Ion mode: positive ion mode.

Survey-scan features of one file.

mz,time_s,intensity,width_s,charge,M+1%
127.971,785,7.1e0,4,-,-
153.954,785,5.7e0,6,-,-
241.885,785,2.0e1,4,-,-
112.967,785,9.1e0,5,-,-
101.012,785,6.1e0,7,-,-
140.992,786,3.1e1,7,-,-
256.924,786,1.0e1,7,-,-
110.019,787,3.0e1,8,-,-
112.518,787,2.9e1,38,-,-
100.013,787,1.8e1,15,-,-
128.951,787,1.2e1,5,-,-
263.232,787,1.0e1,6,-,-
364.339,787,6.1e0,4,-,-
224.984,788,5.1e0,5,-,-
489.169,788,6.8e0,8,-,-
457.224,788,6.1e0,4,-,-
101.071,789,1.7e1,11,-,-
182.965,790,3.1e1,7,-,-
158.959,790,2.6e1,5,-,-
195.989,790,1.1e1,2,-,-
101.960,790,7.9e0,6,-,-
110.519,790,5.1e0,5,-,-
178.986,790,7.6e0,4,-,-
140.999,791,3.6e1,14,-,-
140.953,791,1.1e1,3,-,-
125.970,791,8.7e0,6,-,-
147.951,791,8.0e0,2,-,-
102.092,791,5.1e0,6,-,-
138.984,792,1.1e1,5,-,-
182.969,793,4.2e1,4,-,-
156.993,793,1.7e1,2,-,-
245.879,793,1.3e1,2,-,-
111.983,793,9.0e0,3,-,-
100.011,793,2.0e1,15,-,-
165.986,793,1.5e1,3,-,-
113.513,793,6.1e0,6,-,-
473.267,794,1.3e1,4,-,-
114.015,794,9.1e0,6,-,-
128.953,794,8.1e0,4,-,-
130.963,794,9.1e0,3,-,-
185.989,794,6.1e0,7,-,-
101.011,795,9.1e0,4,-,-
158.964,795,3.4e1,6,-,-
313.268,795,1.1e1,5,-,-
100.014,796,2.7e1,7,-,-
473.274,796,2.0e1,7,-,-
101.075,796,1.2e1,4,-,-
111.521,797,4.3e1,23,-,-
143.958,797,4.2e1,3,-,-
290.618,797,2.1e1,4,-,-
448.247,797,1.9e1,5,-,-
488.346,797,7.3e0,3,-,-
112.516,798,2.9e1,7,-,-
491.162,798,1.6e1,5,-,-
138.974,798,1.3e1,6,-,-
269.105,799,8.1e0,3,-,-
113.967,799,2.1e1,7,-,-
271.095,799,1.8e1,6,-,-
1021.462,799,7.1e0,4,-,-
290.608,800,3.3e1,5,-,-
270.099,800,2.9e1,3,-,-
313.907,800,1.2e1,13,-,-
443.339,800,1.0e1,4,-,-
570.477,800,7.3e0,5,-,-
537.196,801,2.5e1,8,-,-
115.965,801,2.5e1,14,-,-
435.256,801,9.1e0,4,-,-
270.097,801,3.5e1,8,-,-
128.952,802,1.5e1,5,-,-
684.105,802,5.1e0,3,-,-
243.888,802,3.3e1,15,-,-
482.399,802,9.1e0,6,-,-
506.255,803,1.3e1,5,-,-
185.996,803,6.9e0,4,-,-
137.966,803,1.3e1,3,-,-
125.975,803,7.1e0,4,-,-
338.279,804,9.1e0,4,-,-
505.257,804,4.6e1,10,-,-
182.966,804,3.1e1,5,-,-
145.957,804,2.5e1,6,-,-
141.988,805,3.5e1,7,-,-
110.017,805,2.4e1,16,-,-
137.969,806,1.0e1,4,-,-
143.960,807,4.8e1,13,-,-
223.991,807,2.8e1,8,-,-
101.010,807,9.9e0,3,-,-
578.188,808,9.1e0,4,-,-
291.113,808,8.1e0,7,-,-
117.960,809,1.0e1,4,-,-
160.981,809,8.1e0,7,-,-
302.977,809,2.8e1,13,-,-
271.094,809,1.5e1,9,-,-
304.977,809,7.1e0,5,-,-
112.515,810,2.2e1,6,-,-
639.095,810,1.2e1,4,-,-
101.505,810,1.0e1,3,-,-
457.235,810,5.1e0,5,-,-
154.969,810,1.3e1,5,-,-
241.888,811,2.4e1,5,-,-
144.986,811,1.3e1,7,-,-
